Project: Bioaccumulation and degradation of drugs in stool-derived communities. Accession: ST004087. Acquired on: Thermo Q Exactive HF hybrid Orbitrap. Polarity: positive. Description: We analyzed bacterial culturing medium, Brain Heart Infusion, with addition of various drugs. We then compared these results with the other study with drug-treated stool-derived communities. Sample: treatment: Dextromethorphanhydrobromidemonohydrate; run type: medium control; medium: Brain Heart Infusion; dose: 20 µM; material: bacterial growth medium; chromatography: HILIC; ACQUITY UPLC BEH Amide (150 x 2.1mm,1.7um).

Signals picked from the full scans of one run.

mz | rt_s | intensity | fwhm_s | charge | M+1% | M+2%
559.165 | 24 | 2.7e6 | 2 | 1 | 32 | 23
454.262 | 24 | 2.1e6 | 2 | - | - | -
179.154 | 24 | 2.1e6 | 2 | - | - | -
130.050 | 24 | 1.9e6 | 2 | - | - | -
500.267 | 24 | 1.7e6 | 2 | - | - | -
592.390 | 24 | 1.6e6 | 1 | - | - | -
213.139 | 24 | 1.6e6 | 2 | - | - | -
248.148 | 24 | 1.6e6 | 2 | - | - | -
239.128 | 24 | 8.4e5 | 2 | - | - | -
165.139 | 24 | 6.0e5 | 2 | - | - | -
163.075 | 24 | 5.0e5 | 3 | - | - | -
341.305 | 24 | 3.6e5 | 2 | - | - | -
557.170 | 24 | 3.4e5 | 2 | - | - | -
211.087 | 24 | 4.6e6 | 2 | 1 | 13 | -
372.260 | 24 | 4.4e6 | 2 | - | - | -
331.284 | 24 | 4.3e6 | 2 | 1 | 20 | -
172.956 | 24 | 3.7e6 | 2 | - | - | -
234.132 | 24 | 2.5e6 | 2 | - | - | -
426.230 | 24 | 2.3e6 | 2 | - | - | -
472.236 | 24 | 1.9e6 | 2 | - | - | -
359.316 | 24 | 1.9e6 | 2 | - | - | -
135.092 | 24 | 1.5e6 | 2 | - | - | -
250.165 | 24 | 1.5e6 | 2 | - | - | -
174.953 | 24 | 1.4e6 | 2 | - | - | -
369.246 | 24 | 1.2e6 | 2 | - | - | -
313.274 | 24 | 1.0e6 | 2 | - | - | -
175.119 | 24 | 9.7e5 | 6 | - | - | -
376.342 | 24 | 9.3e5 | 3 | - | - | -
178.123 | 24 | 9.2e5 | 2 | - | - | -
188.001 | 24 | 8.9e5 | 2 | - | - | -
64.016 | 24 | 8.8e5 | 2 | - | - | -
147.113 | 24 | 8.7e5 | 4 | - | - | -
151.123 | 24 | 8.1e5 | 2 | - | - | -
199.975 | 24 | 7.6e5 | 1 | - | - | -
213.983 | 24 | 6.7e5 | 2 | - | - | -
217.107 | 24 | 6.5e5 | 3 | - | - | -
148.060 | 24 | 5.8e5 | 8 | - | - | -
334.186 | 24 | 5.3e5 | 3 | - | - | -
290.186 | 24 | 3.8e5 | 3 | - | - | -
531.134 | 25 | 4.0e6 | 2 | 1 | 26 | 16
572.161 | 25 | 3.9e6 | 2 | 1 | 31 | 31
373.295 | 25 | 3.4e6 | 2 | - | - | -
355.284 | 25 | 3.2e6 | 2 | - | - | -
222.185 | 25 | 2.2e6 | 2 | - | - | -
348.311 | 25 | 1.6e6 | 2 | - | - | -
529.139 | 25 | 5.4e5 | 2 | - | - | -
570.165 | 25 | 4.9e5 | 2 | - | - | -
345.264 | 25 | 3.8e6 | 2 | - | - | -
311.185 | 25 | 2.8e6 | 2 | - | - | -
119.086 | 25 | 2.1e6 | 2 | - | - | -
401.240 | 25 | 1.9e6 | 2 | - | - | -
229.134 | 25 | 1.5e6 | 2 | - | - | -
164.107 | 25 | 8.3e5 | 3 | - | - | -
150.091 | 25 | 8.3e5 | 3 | - | - | -
262.074 | 25 | 7.9e5 | 2 | - | - | -
246.170 | 25 | 5.7e5 | 2 | - | - | -
91.055 | 25 | 5.5e5 | 2 | - | - | -
274.165 | 25 | 5.3e5 | 2 | - | - | -
318.191 | 25 | 4.9e5 | 4 | - | - | -
73.065 | 25 | 3.1e6 | 1 | - | - | -
138.091 | 25 | 3.1e6 | 2 | - | - | -
151.075 | 25 | 2.1e6 | 1 | - | - | -
218.118 | 25 | 1.4e6 | 2 | - | - | -
97.065 | 25 | 1.3e6 | 2 | - | - | -
242.284 | 25 | 1.2e6 | 2 | - | - | -
209.165 | 25 | 1.1e6 | 1 | - | - | -
146.060 | 25 | 1.1e6 | 1 | - | - | -
251.185 | 25 | 1.1e6 | 2 | - | - | -
267.170 | 25 | 1.0e6 | 2 | - | - | -
215.118 | 25 | 9.6e5 | 2 | - | - | -
133.065 | 25 | 9.2e5 | 1 | - | - | -
236.128 | 25 | 8.5e5 | 2 | - | - | -
89.060 | 25 | 8.1e5 | 3 | - | - | -
301.176 | 25 | 7.6e5 | 2 | - | - | -
206.081 | 25 | 7.6e5 | 2 | - | - | -
183.102 | 25 | 7.2e5 | 4 | - | - | -
148.076 | 25 | 7.1e5 | 3 | - | - | -
174.091 | 25 | 7.0e5 | 2 | - | - | -
169.086 | 25 | 7.0e5 | 2 | - | - | -
115.076 | 25 | 6.8e5 | 3 | - | - | -
184.097 | 25 | 6.7e5 | 2 | - | - | -
198.113 | 25 | 6.7e5 | 2 | - | - | -
315.191 | 25 | 6.7e5 | 2 | - | - | -
343.223 | 25 | 6.5e5 | 2 | - | - | -
230.175 | 25 | 6.4e5 | 2 | - | - | -
240.123 | 25 | 6.0e5 | 2 | - | - | -
95.086 | 25 | 6.0e5 | 4 | - | - | -
320.206 | 25 | 5.9e5 | 2 | - | - | -
262.164 | 25 | 5.8e5 | 2 | - | - | -
392.228 | 25 | 5.8e5 | 2 | - | - | -
139.075 | 25 | 5.4e5 | 2 | - | - | -
194.081 | 25 | 5.4e5 | 3 | - | - | -
141.091 | 25 | 5.3e5 | 3 | - | - | -
168.065 | 25 | 4.8e5 | 2 | - | - | -
186.149 | 25 | 4.6e5 | 4 | - | - | -
308.197 | 25 | 4.5e5 | 2 | - | - | -
185.092 | 25 | 4.5e5 | 4 | - | - | -
113.060 | 25 | 4.5e5 | 2 | - | - | -
320.171 | 25 | 4.5e5 | 1 | - | - | -
222.112 | 25 | 4.5e5 | 3 | - | - | -
172.133 | 25 | 4.1e5 | 4 | - | - | -
185.983 | 25 | 3.9e5 | 7 | - | - | -
220.097 | 25 | 3.9e5 | 2 | - | - | -
364.233 | 25 | 3.7e5 | 2 | - | - | -
200.165 | 25 | 3.4e5 | 7 | - | - | -
135.102 | 26 | 4.3e6 | 2 | - | - | -
181.134 | 26 | 3.8e6 | 2 | - | - | -
272.201 | 26 | 3.7e6 | 1 | - | - | -
116.144 | 26 | 3.6e6 | 2 | - | - | -
227.175 | 26 | 3.5e6 | 2 | - | - | -
111.020 | 26 | 3.2e6 | 2 | - | - | -
430.201 | 26 | 3.2e6 | 2 | - | - | -
207.186 | 26 | 3.0e6 | 2 | - | - | -
213.160 | 26 | 2.9e6 | 2 | - | - | -
224.012 | 26 | 2.7e6 | 7 | - | - | -
393.122 | 26 | 2.7e6 | 2 | - | - | -
210.113 | 26 | 2.6e6 | 5 | - | - | -
181.988 | 26 | 2.4e6 | 7 | - | - | -
110.522 | 26 | 2.3e6 | 2 | - | - | -
179.154 | 26 | 2.2e6 | 2 | - | - | -
368.127 | 26 | 2.2e6 | 2 | - | - | -
359.819 | 26 | 2.2e6 | 2 | - | - | -
422.348 | 26 | 1.9e6 | 2 | - | - | -
193.134 | 26 | 1.8e6 | 2 | - | - | -
354.111 | 26 | 1.8e6 | 2 | - | - | -
179.118 | 26 | 1.8e6 | 2 | - | - | -
356.254 | 26 | 1.8e6 | 2 | - | - | -
261.160 | 26 | 1.7e6 | 2 | - | - | -
170.118 | 26 | 1.7e6 | 2 | - | - | -
95.061 | 26 | 1.7e6 | 2 | - | - | -
274.274 | 26 | 1.7e6 | 2 | - | - | -
178.086 | 26 | 1.6e6 | 2 | - | - | -
184.133 | 26 | 1.5e6 | 2 | - | - | -
130.159 | 26 | 1.4e6 | 2 | - | - | -
301.212 | 26 | 1.4e6 | 2 | - | - | -
305.218 | 26 | 1.4e6 | 2 | - | - | -
256.159 | 26 | 1.4e6 | 2 | - | - | -
195.149 | 26 | 1.3e6 | 2 | - | - | -
102.055 | 26 | 1.3e6 | 2 | - | - | -
196.133 | 26 | 1.3e6 | 3 | - | - | -
112.018 | 26 | 1.3e6 | 3 | - | - | -
253.155 | 26 | 1.3e6 | 2 | - | - | -
405.824 | 26 | 1.3e6 | 2 | - | - | -
182.118 | 26 | 1.3e6 | 3 | - | - | -
230.117 | 26 | 1.2e6 | 2 | - | - | -
327.918 | 26 | 1.2e6 | 2 | - | - | -
342.181 | 26 | 1.1e6 | 2 | - | - | -
311.069 | 26 | 1.1e6 | 2 | - | - | -
168.102 | 26 | 1.1e6 | 7 | - | - | -
196.097 | 26 | 1.1e6 | 8 | - | - | -
194.118 | 26 | 1.0e6 | 3 | - | - | -
136.076 | 26 | 1.0e6 | 3 | - | - | -
278.160 | 26 | 1.0e6 | 2 | - | - | -
183.149 | 26 | 1.0e6 | 2 | - | - | -
450.379 | 26 | 1.0e6 | 2 | - | - | -
140.071 | 26 | 1.0e6 | 3 | - | - | -
166.123 | 26 | 1.0e6 | 2 | - | - | -
219.113 | 26 | 1.0e6 | 2 | - | - | -
336.202 | 26 | 1.0e6 | 2 | - | - | -
354.239 | 26 | 9.5e5 | 2 | - | - | -
290.160 | 26 | 9.4e5 | 2 | - | - | -
191.118 | 26 | 9.0e5 | 2 | - | - | -
324.201 | 26 | 8.8e5 | 2 | - | - | -
307.900 | 26 | 8.7e5 | 2 | - | - | -
241.097 | 26 | 8.6e5 | 1 | - | - | -
219.174 | 26 | 8.3e5 | 2 | - | - | -
350.100 | 26 | 8.3e5 | 2 | - | - | -
88.076 | 26 | 8.2e5 | 6 | - | - | -
223.144 | 26 | 8.1e5 | 2 | - | - | -
208.097 | 26 | 8.1e5 | 2 | - | - | -
65.006 | 26 | 8.0e5 | 3 | - | - | -
224.128 | 26 | 7.8e5 | 2 | - | - | -
169.134 | 26 | 7.7e5 | 2 | - | - | -
190.086 | 26 | 7.4e5 | 2 | - | - | -
173.092 | 26 | 6.9e5 | 2 | - | - | -
212.141 | 26 | 6.8e5 | 2 | - | - | -
193.097 | 26 | 6.6e5 | 4 | - | - | -
361.085 | 26 | 6.5e5 | 2 | - | - | -
242.139 | 26 | 6.5e5 | 3 | - | - | -
303.904 | 26 | 6.4e5 | 2 | - | - | -
252.171 | 26 | 6.4e5 | 2 | - | - | -
248.139 | 26 | 6.3e5 | 2 | - | - | -
101.060 | 26 | 6.2e5 | 3 | - | - | -
221.128 | 26 | 6.2e5 | 2 | - | - | -
387.310 | 26 | 6.0e5 | 2 | - | - | -
340.166 | 26 | 6.0e5 | 2 | - | - | -
271.202 | 26 | 6.0e5 | 2 | - | - | -
201.102 | 26 | 5.9e5 | 2 | - | - | -
175.087 | 26 | 5.7e5 | 3 | - | - | -
212.128 | 26 | 5.7e5 | 3 | - | - | -
186.091 | 26 | 5.5e5 | 3 | - | - | -
196.048 | 26 | 5.5e5 | 2 | - | - | -
318.792 | 26 | 5.3e5 | 2 | - | - | -
176.071 | 26 | 5.0e5 | 2 | - | - | -
253.191 | 26 | 4.9e5 | 2 | - | - | -
237.123 | 26 | 4.9e5 | 2 | - | - | -
246.113 | 26 | 4.7e5 | 3 | - | - | -
109.522 | 26 | 4.7e5 | 5 | - | - | -
235.108 | 26 | 4.6e5 | 2 | - | - | -
182.939 | 26 | 4.6e5 | 7 | - | - | -
